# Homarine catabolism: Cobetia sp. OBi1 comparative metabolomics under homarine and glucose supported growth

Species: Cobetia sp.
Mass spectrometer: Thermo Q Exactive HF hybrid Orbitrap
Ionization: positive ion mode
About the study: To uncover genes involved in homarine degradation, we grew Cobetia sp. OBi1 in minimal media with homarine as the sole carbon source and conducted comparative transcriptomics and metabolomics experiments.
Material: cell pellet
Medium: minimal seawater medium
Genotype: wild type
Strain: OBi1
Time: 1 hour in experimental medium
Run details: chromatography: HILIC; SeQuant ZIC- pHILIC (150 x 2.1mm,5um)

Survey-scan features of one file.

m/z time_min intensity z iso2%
118.066 0.08 2.1e6 1 -
95.061 0.08 1.7e6 - -
228.069 0.08 1.2e6 - -
231.117 0.08 1.0e6 1 -
124.087 0.08 1.0e6 - -
61.040 0.08 8.6e5 - -
102.092 0.08 6.5e5 - -
89.035 0.08 5.1e5 - -
84.045 0.08 3.1e5 - -
75.056 0.08 2.6e5 - -
130.050 0.08 2.6e5 - -
149.024 0.08 2.5e5 - -
210.059 0.08 2.4e5 - -
99.056 0.08 1.9e5 - -
273.127 0.08 1.8e5 - -
110.072 0.08 1.8e5 - -
122.060 0.08 1.7e5 - -
110.061 0.08 1.5e5 - -
84.056 0.08 1.5e5 - -
226.054 0.08 1.3e5 - -
138.066 0.08 1.3e5 - -
74.097 0.09 1.0e8 1 -
111.092 0.09 8.3e7 1 -
113.108 0.09 8.0e7 1 -
72.082 0.09 6.1e7 1 -
115.123 0.09 3.4e7 - -
139.123 0.09 3.3e7 - -
157.134 0.09 2.1e7 - -
88.076 0.09 1.8e7 1 -
96.081 0.09 1.6e7 - -
114.092 0.09 9.3e6 1 -
132.102 0.09 8.3e6 1 -
184.181 0.09 7.0e6 - -
112.076 0.09 6.7e6 1 -
98.097 0.09 6.0e6 1 -
141.139 0.09 5.3e6 - -
100.113 0.09 4.5e6 1 -
159.149 0.09 4.5e6 - -
87.092 0.09 3.8e6 1 -
70.066 0.09 3.5e6 1 -
186.197 0.09 3.3e6 - -
158.165 0.09 3.1e6 - -
102.128 0.09 2.3e6 1 -
130.087 0.09 2.0e6 - -
97.077 0.09 1.8e6 - -
60.045 0.09 1.6e6 1 -
156.150 0.09 1.4e6 - -
140.107 0.09 1.3e6 1 -
173.129 0.09 9.6e5 - -
86.061 0.09 7.8e5 - -
85.077 0.09 6.9e5 1 -
144.139 0.09 6.6e5 - -
90.092 0.09 4.2e5 - -
86.097 0.09 4.0e5 - -
80.050 0.09 4.0e5 - -
155.118 0.09 4.0e5 - -
142.123 0.09 3.8e5 - -
125.108 0.09 3.3e5 - -
137.108 0.09 3.2e5 - -
174.113 0.09 3.1e5 - -
126.128 0.09 2.8e5 - -
93.022 0.09 2.5e5 - -
122.097 0.09 2.0e5 - -
145.097 0.09 1.6e5 - -
127.123 0.09 1.6e5 - -
172.097 0.09 1.5e5 - -
129.103 0.09 1.4e5 - -
143.118 0.09 1.2e5 - -
116.107 0.11 5.1e6 - -
131.118 0.11 2.3e6 1 -
158.118 0.11 8.7e5 - -
94.066 0.11 5.7e5 - -
99.092 0.11 3.8e5 - -
164.067 0.11 3.8e5 - -
324.077 0.11 2.8e5 - -
128.954 0.11 2.0e5 - -
145.170 0.11 1.7e5 - -
128.144 0.11 1.4e5 - -
117.114 0.11 1.2e5 - -
89.108 0.13 4.0e5 - -
149.014 0.13 1.9e5 - -
164.921 0.13 1.3e5 - -
143.082 0.14 5.3e5 1 -
284.197 0.16 3.0e5 1 -
194.085 0.16 2.1e5 - -
339.265 0.16 1.6e5 1 -
296.046 0.18 2.9e6 - -
341.104 0.18 7.7e5 1 -
269.035 0.18 2.2e5 1 -
214.090 0.30 5.3e6 1 4
118.066 0.30 1.5e6 1 -
231.117 0.30 8.1e5 1 4
100.076 0.30 4.1e5 1 -
259.148 0.30 3.5e5 1 4
171.149 0.30 2.4e5 1 -
163.133 0.30 1.9e5 1 -
112.062 0.30 1.9e5 - -
158.027 0.30 1.4e5 - -
96.045 0.30 1.3e5 - -
309.041 0.38 3.7e5 - -
354.099 0.40 1.5e5 - -
100.076 0.56 2.0e5 - -
98.072 1.10 2.2e5 - -
73.077 1.10 1.2e5 - -
98.072 1.30 2.2e5 - -
73.077 1.32 1.2e5 - -
265.004 1.37 1.7e5 - -
738.529 1.37 1.5e5 1 15
752.545 1.37 1.3e5 1 13
432.239 1.56 3.8e5 1 5
460.270 1.56 3.6e5 1 6
415.212 1.56 1.6e5 1 4
473.265 1.56 1.4e5 1 6
322.187 1.77 1.5e5 1 -
289.249 1.80 2.5e5 1 -
244.191 1.82 4.3e5 1 -
226.180 1.82 3.5e5 1 -
344.228 1.93 1.4e5 1 -
239.149 2.07 1.5e5 1 -
112.062 2.15 2.1e5 - -
195.123 2.17 6.8e5 1 -
212.150 2.17 1.4e5 1 -
118.066 2.26 3.2e5 - -
239.139 2.26 3.1e5 1 -
202.180 2.26 2.4e5 1 -
135.097 2.27 1.5e5 1 -
151.097 2.29 5.9e5 1 -
168.123 2.29 4.1e5 - -
100.076 2.29 2.6e5 - -
314.185 2.29 2.1e5 - -
359.243 2.29 2.0e5 - -
124.087 2.29 1.9e5 1 -
104.071 2.31 1.5e6 - -
625.315 2.31 1.6e5 1 -
106.087 2.34 1.6e5 - -
74.061 2.34 1.3e5 - -
118.087 2.36 2.4e6 1 -
212.095 2.36 1.9e6 - -
171.113 2.36 8.2e5 1 -
113.071 2.36 4.8e5 1 -
234.077 2.36 2.3e5 - -
190.108 2.36 1.7e5 1 -
125.071 2.36 1.4e5 - -
233.915 2.46 2.3e5 - -
235.913 2.46 2.0e5 - -
213.099 2.47 1.3e5 - -
144.982 2.51 1.8e6 1 44
367.095 2.61 2.7e5 - -
123.056 2.69 3.2e5 1 -
268.015 2.93 1.8e5 - -
167.093 2.93 1.7e5 - -
98.072 3.42 2.0e5 - -
73.077 3.42 1.3e5 - -
153.074 3.44 1.1e6 1 -
171.085 3.46 2.2e6 1 1
170.081 3.57 5.1e5 - -
252.109 3.62 1.0e6 1 -
136.062 3.66 4.0e5 1 -
276.196 3.66 1.2e5 - -
150.113 3.67 2.2e5 - -
138.055 3.69 2.1e5 - -
276.108 3.74 1.6e6 1 -
321.166 3.74 1.1e6 1 2
334.161 3.81 1.6e5 - -
154.098 3.83 2.0e5 1 -
181.128 3.86 1.6e5 1 -
230.248 3.86 1.3e5 1 -
73.077 3.90 1.2e5 - -
383.154 4.38 2.0e5 - -
563.143 4.48 1.3e5 - -
268.104 4.55 1.8e7 - -
273.089 4.55 2.9e6 1 1
292.015 4.55 1.4e5 - -
270.110 4.61 1.6e5 - -
269.108 4.68 1.9e6 - -
141.047 4.68 4.0e5 - -
220.118 4.73 1.2e5 - -
355.935 4.74 1.2e5 - -
250.988 4.76 1.2e6 1 -
353.937 4.76 2.6e5 - -
136.062 4.83 8.8e6 1 -
137.059 4.83 1.6e5 1 -
166.086 4.91 3.6e6 1 -
120.081 4.91 2.2e6 1 -
103.055 4.96 1.8e5 1 -
174.137 5.04 1.7e5 1 -
62.061 5.11 2.6e5 - -
121.084 5.11 1.3e5 - -
273.110 5.17 1.3e5 - -
405.152 5.23 4.1e5 1 -
274.274 5.24 1.7e5 - -
78.035 5.26 3.6e5 - -
138.091 5.26 2.1e5 - -
297.085 5.27 1.1e6 1 -
227.268 5.27 1.3e5 - -
60.065 5.31 1.5e5 - -
98.090 5.31 1.2e5 - -
137.047 5.32 2.0e5 - -
138.097 5.34 1.6e5 - -
130.159 5.34 1.6e5 - -
176.011 5.35 1.4e5 - -
92.038 5.38 5.5e5 - -
78.035 5.38 4.5e5 - -
308.161 5.38 1.9e5 - -
95.025 5.38 1.6e5 - -
160.037 5.43 9.7e5 - -
138.174 5.44 3.9e5 - -
137.969 5.44 2.0e5 - -
199.127 5.46 4.5e5 - -
91.030 5.47 1.2e5 - -
211.145 5.50 2.4e5 - -
78.035 5.52 5.9e5 - -
137.935 5.52 4.1e5 - -
197.106 5.52 2.9e5 - -
79.042 5.53 2.9e5 - -
138.011 5.53 1.9e5 - -
227.264 5.55 2.3e5 - -
278.113 5.55 1.6e5 - -
95.072 5.56 2.1e5 - -
234.132 5.58 1.5e5 - -
93.058 5.61 1.4e6 - -
279.128 5.61 1.3e6 1 -
78.035 5.61 7.5e5 - -
138.055 5.62 1.0e9 1 -
275.103 5.62 9.5e7 1 -
94.066 5.62 6.1e7 - -
196.108 5.62 2.2e7 1 -
141.074 5.62 1.8e7 - -
142.080 5.62 5.9e6 - -
231.113 5.62 4.2e6 - -
187.123 5.62 3.5e6 - -
278.122 5.62 3.2e6 - -
137.635 5.62 1.2e6 - -
138.477 5.62 1.1e6 - -
97.085 5.62 1.0e6 - -
227.267 5.62 1.7e5 - -
368.161 5.64 3.2e5 - -
190.142 5.64 2.0e5 - -
152.071 5.64 1.9e5 - -
78.035 5.67 6.2e5 - -
137.937 5.67 3.2e5 - -
138.474 5.67 3.1e5 - -
95.063 5.67 2.9e5 - -
333.156 5.67 1.2e5 - -
84.064 5.68 4.6e5 - -
95.025 5.68 1.3e5 - -
140.059 5.70 3.9e6 - -
139.052 5.70 3.8e6 1 -
119.061 5.70 3.3e6 1 -
140.062 5.70 2.1e6 - -
96.045 5.70 1.8e6 - -
142.077 5.70 1.2e6 - -
232.116 5.70 5.8e5 - -
188.127 5.70 4.8e5 - -
143.084 5.70 4.8e5 - -
95.069 5.71 3.9e6 - -
277.109 5.71 1.3e6 - -
412.151 5.71 5.5e5 - -
91.042 5.71 4.5e5 - -
98.091 5.71 3.2e5 - -
138.205 5.74 3.0e5 - -
92.050 5.76 3.1e5 - -
138.011 5.76 2.0e5 - -
349.143 5.76 1.9e5 - -
298.088 5.76 1.5e5 - -
110.060 5.77 6.1e5 - -
130.159 5.77 1.5e5 - -
138.098 5.80 2.0e5 - -
137.969 5.83 2.0e5 - -
78.035 5.85 5.2e5 - -
313.059 5.86 1.3e5 - -
78.035 5.91 4.7e5 - -
308.161 5.95 1.4e5 - -
79.042 5.97 1.7e5 - -
137.638 6.00 1.4e5 - -
138.140 6.02 1.4e5 - -
60.065 6.03 1.7e5 - -
176.011 6.03 1.3e5 - -
138.205 6.03 1.2e5 - -
274.274 6.05 1.4e5 - -
353.937 6.14 2.8e5 - -
161.092 6.14 2.1e5 - -
268.104 6.17 2.5e5 - -
98.072 6.17 2.4e5 - -
112.087 6.17 1.9e5 - -
95.069 6.17 1.9e5 - -
124.087 6.17 1.5e5 - -
136.062 6.17 1.5e5 - -
233.915 6.20 2.5e5 - -
292.015 6.22 1.2e5 - -
296.046 6.25 9.7e5 1 -
115.123 6.25 3.1e5 - -
341.104 6.25 2.0e5 - -
80.050 6.27 2.0e5 - -
144.982 6.30 1.9e6 - -
96.081 6.32 2.7e5 - -
131.118 6.35 2.7e5 - -
235.913 6.36 2.3e5 - -
118.123 6.36 1.2e5 - -
239.139 6.41 1.6e5 - -
137.046 6.44 4.2e6 - -
182.104 6.44 4.1e5 1 -
159.028 6.44 2.9e5 1 -
157.134 6.46 1.6e5 - -
132.102 6.67 8.8e5 - -
146.981 6.67 8.4e5 - -
228.098 6.75 3.1e5 - -
113.108 6.77 1.4e6 - -
114.092 6.77 1.6e5 - -
127.073 6.82 1.2e5 - -
344.140 6.91 1.4e5 1 -
127.073 6.96 1.5e5 - -
153.077 7.01 1.3e6 1 5
150.059 7.01 7.4e5 1 4
136.051 7.01 3.1e5 - -
133.032 7.01 1.7e5 1 5
116.052 7.05 3.0e5 - -
117.049 7.06 1.3e7 1 1
112.051 7.06 3.0e6 1 -
233.090 7.06 9.5e5 1 4
228.092 7.06 3.6e5 1 -
139.031 7.06 2.9e5 - -
113.071 7.14 4.1e5 - -
86.097 7.14 2.4e5 1 7
87.094 7.14 2.2e5 1 -
89.108 7.14 1.8e5 - -
133.099 7.16 6.2e5 1 -
234.077 7.16 2.9e5 - -
87.092 7.20 3.0e5 - -
105.043 7.24 1.2e5 - -
88.076 7.28 1.4e6 - -
171.113 7.29 9.2e5 - -
64.017 7.29 2.5e5 - -
96.081 7.29 2.3e5 - -
181.012 7.31 5.9e7 1 -
180.008 7.31 1.1e6 - -
62.061 7.31 4.7e5 - -
119.992 7.31 1.8e5 - -
115.948 7.32 1.5e5 - -
60.065 7.36 1.7e5 - -
130.159 7.39 2.0e5 - -
110.061 7.40 3.0e5 - -
190.108 7.43 2.8e5 - -
182.153 7.43 2.3e5 - -
124.100 7.45 3.9e7 - -
123.097 7.45 9.7e5 - -
123.103 7.45 3.4e5 - -
205.098 7.45 2.7e5 1 -
188.071 7.45 2.2e5 - -
126.105 7.45 1.7e5 - -
258.182 7.45 1.3e5 - -
96.081 7.61 2.0e5 - -
152.057 7.68 3.8e5 1 -
269.089 7.68 1.7e5 - -
268.104 7.68 1.4e5 - -
137.046 7.70 6.5e5 - -
139.143 7.80 2.4e5 1 -
118.066 8.08 4.6e5 1 -
112.062 8.08 2.5e5 - -
100.076 8.08 2.0e5 - -
215.093 8.08 1.4e5 - -
111.056 8.12 2.1e5 - -
159.077 8.13 8.4e5 1 -
141.066 8.13 6.3e5 1 -
96.081 8.13 2.2e5 - -
86.061 8.13 1.2e5 - -
126.137 8.15 2.6e5 - -
244.093 8.22 3.1e6 1 1
104.071 8.22 1.8e6 - -
266.075 8.22 4.3e5 1 -
139.123 8.22 3.0e5 - -
127.073 8.22 1.3e5 - -
112.051 8.24 5.5e6 1 -
157.097 8.24 7.2e5 1 -
487.179 8.24 6.3e5 1 4
309.041 8.25 2.1e5 1 -
72.082 8.30 1.0e6 1 -
126.137 8.32 5.7e5 - -
367.095 8.32 3.5e5 - -
118.087 8.33 6.7e6 1 -
398.140 8.33 2.2e5 1 -
80.132 8.40 1.6e5 - -
122.081 8.42 1.4e6 1 -
177.036 8.42 7.0e5 - -
152.057 8.43 1.4e6 - -
138.028 8.43 1.3e5 - -
155.054 8.49 1.2e7 1 -
126.137 8.49 6.6e5 - -
200.112 8.49 4.4e5 - -
154.057 8.49 2.3e5 - -
156.038 8.49 1.2e5 1 -
156.052 8.49 1.2e5 - -
276.196 8.50 1.5e5 1 -
149.024 8.50 1.5e5 - -
144.077 8.54 1.8e5 - -
250.988 8.57 1.1e6 - -
96.081 8.58 1.8e5 - -
268.015 8.58 1.6e5 - -
265.004 8.58 1.5e5 - -
166.073 8.60 1.1e6 1 -
